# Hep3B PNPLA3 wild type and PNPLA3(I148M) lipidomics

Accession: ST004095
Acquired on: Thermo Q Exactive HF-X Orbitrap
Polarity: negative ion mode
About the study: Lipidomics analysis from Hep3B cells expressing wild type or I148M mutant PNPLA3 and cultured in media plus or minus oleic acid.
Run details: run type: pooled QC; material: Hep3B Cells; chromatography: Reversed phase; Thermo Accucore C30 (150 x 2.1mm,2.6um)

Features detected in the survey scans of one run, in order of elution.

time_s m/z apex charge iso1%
1061 710.6217 2.1e5 1 57
1061 737.6414 1.5e5 1 48
1061 866.6642 1.2e5 - -
1061 834.6281 8.9e4 1 69
1061 674.6457 7.2e4 - -
1061 900.7156 6.6e4 1 64
1062 704.6570 5.5e4 - -
1062 1835.4204 5.0e4 1 107
1063 720.6133 2.9e5 1 50
1063 747.6144 1.6e5 - -
1063 1085.7789 9.8e4 1 54
1063 642.5963 4.4e4 - -
1064 763.6280 1.5e5 - -
1065 241.9959 1.1e5 - -
1066 682.6361 1.6e5 1 50
1066 750.6235 1.3e5 1 52
1066 985.7481 7.2e4 1 72
1066 864.6500 4.4e4 1 71
1067 234.9291 8.5e4 - -
1067 861.5932 4.3e4 - -
1068 1011.7636 3.2e5 1 70
1068 786.6380 6.9e4 1 50
1068 1079.7511 4.8e4 - -
1069 1105.7661 6.7e4 1 62
1071 839.6183 4.8e4 1 65
1072 854.6637 2.1e5 1 56
1072 668.6122 9.8e4 1 38
1072 514.8928 6.5e4 - -
1072 792.6176 6.4e4 - -
1072 206.9420 6.1e4 - -
1072 624.8678 4.5e4 - -
1072 556.8799 3.9e4 - -
1073 780.6726 1.6e5 1 40
1073 236.9299 1.3e5 - -
1073 204.9398 1.2e5 - -
1073 694.2942 9.9e4 - -
1073 1334.2424 9.6e4 - -
1073 214.4058 9.2e4 - -
1073 694.9608 7.1e4 - -
1073 588.8974 7.1e4 - -
1073 242.9943 5.4e4 - -
1073 294.9820 4.6e4 - -
1073 248.8865 3.9e4 - -
1074 523.5094 2.0e5 1 42
1074 214.4017 1.2e5 - -
1074 1393.9143 7.3e4 1 73
1074 481.3322 7.2e4 - -
1074 203.9405 5.7e4 - -
1075 873.7070 2.8e5 - -
1075 952.7065 1.1e5 1 72
1075 941.6960 5.1e4 - -
1075 373.0497 4.9e4 - -
1075 302.8307 4.3e4 - -
1077 348.9540 5.2e4 - -
1077 682.6369 4.6e4 - -
1078 874.7110 1.6e5 - -
1079 722.6659 6.1e4 - -
1080 790.6512 4.6e4 1 49
1081 875.7126 5.5e4 - -
1083 762.6004 2.4e5 - -
1083 802.6320 7.5e4 1 65
1084 896.6356 1.6e5 1 53
1085 720.6514 2.3e5 1 47
1085 788.6388 1.8e5 1 53
1085 964.6240 6.9e4 1 46
1086 776.6391 1.7e5 - -
1086 843.5925 1.2e5 - -
1086 763.6039 1.0e5 - -
1086 734.6672 4.4e4 - -
1086 845.5995 4.0e4 - -
1087 708.6517 1.8e5 - -
1087 1343.9012 1.5e5 1 68
1087 719.5862 1.1e5 - -
1087 656.8854 5.1e4 - -
1088 1039.9014 5.5e4 1 81
1091 696.6516 2.8e5 1 49
1091 764.6395 1.7e5 1 54
1091 666.6412 1.3e5 1 43
1091 734.6293 7.4e4 1 42
1091 1469.9449 4.6e4 1 79
1091 248.8901 4.0e4 - -
1092 878.6649 7.1e4 - -
1092 748.6169 4.4e4 - -
1093 230.9313 7.9e4 - -
1093 1391.8991 7.0e4 1 77
1093 684.4557 5.5e4 2 61
1093 720.5896 5.1e4 - -
1094 1419.9299 1.2e5 1 98
1096 697.4637 6.6e4 2 73
1098 1485.9026 5.0e4 1 94
1099 1417.9145 1.4e5 1 91
1100 776.6391 3.5e5 1 72
1100 1445.9454 1.9e5 1 89
1100 698.6231 8.4e4 1 46
1100 692.6565 4.5e4 - -
1102 764.6397 8.3e4 - -
1103 696.6518 1.9e5 1 41
1104 1511.9157 5.9e4 1 94
1104 943.7205 4.5e4 - -
1105 1443.9300 1.7e5 1 95
